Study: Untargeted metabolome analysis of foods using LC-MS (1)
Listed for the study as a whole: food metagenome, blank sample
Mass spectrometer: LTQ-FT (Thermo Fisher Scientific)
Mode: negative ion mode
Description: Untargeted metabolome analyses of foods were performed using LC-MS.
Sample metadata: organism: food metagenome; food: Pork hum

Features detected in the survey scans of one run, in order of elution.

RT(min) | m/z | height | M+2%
70.19 | 1131.544 | 3.8e4 | -
70.19 | 843.105 | 3.5e4 | -
70.19 | 1157.576 | 2.3e4 | -
70.19 | 1197.503 | 1.3e4 | 37
70.22 | 517.721 | 3.2e4 | -
70.22 | 562.956 | 3.2e4 | -
70.22 | 1135.531 | 2.8e4 | 22
70.22 | 677.027 | 2.6e4 | -
70.22 | 516.977 | 2.4e4 | -
70.22 | 673.227 | 2.3e4 | -
70.22 | 563.838 | 2.1e4 | -
70.22 | 560.326 | 2.0e4 | -
70.22 | 1113.457 | 1.8e4 | -
70.22 | 481.137 | 1.7e4 | -
70.22 | 518.467 | 1.7e4 | -
70.22 | 847.075 | 1.6e4 | -
70.22 | 966.131 | 1.6e4 | -
70.22 | 518.840 | 1.3e4 | -
70.22 | 1348.942 | 1.3e4 | -
70.22 | 483.075 | 1.2e4 | -
70.26 | 964.837 | 3.8e4 | -
70.26 | 519.215 | 3.6e4 | -
70.26 | 614.744 | 3.5e4 | -
70.26 | 562.076 | 3.4e4 | -
70.26 | 962.256 | 3.3e4 | -
70.26 | 750.211 | 3.3e4 | -
70.26 | 1124.129 | 2.8e4 | -
70.26 | 967.431 | 2.8e4 | -
70.26 | 747.096 | 2.7e4 | -
70.26 | 612.651 | 2.7e4 | -
70.26 | 1120.628 | 2.7e4 | -
70.26 | 675.755 | 2.7e4 | -
70.26 | 959.690 | 2.7e4 | -
70.26 | 748.650 | 2.6e4 | -
70.26 | 561.200 | 2.5e4 | -
70.26 | 1127.652 | 2.3e4 | -
70.26 | 1122.375 | 1.9e4 | -
70.26 | 610.572 | 1.9e4 | -
70.26 | 1125.887 | 1.6e4 | -
70.26 | 615.796 | 1.5e4 | -
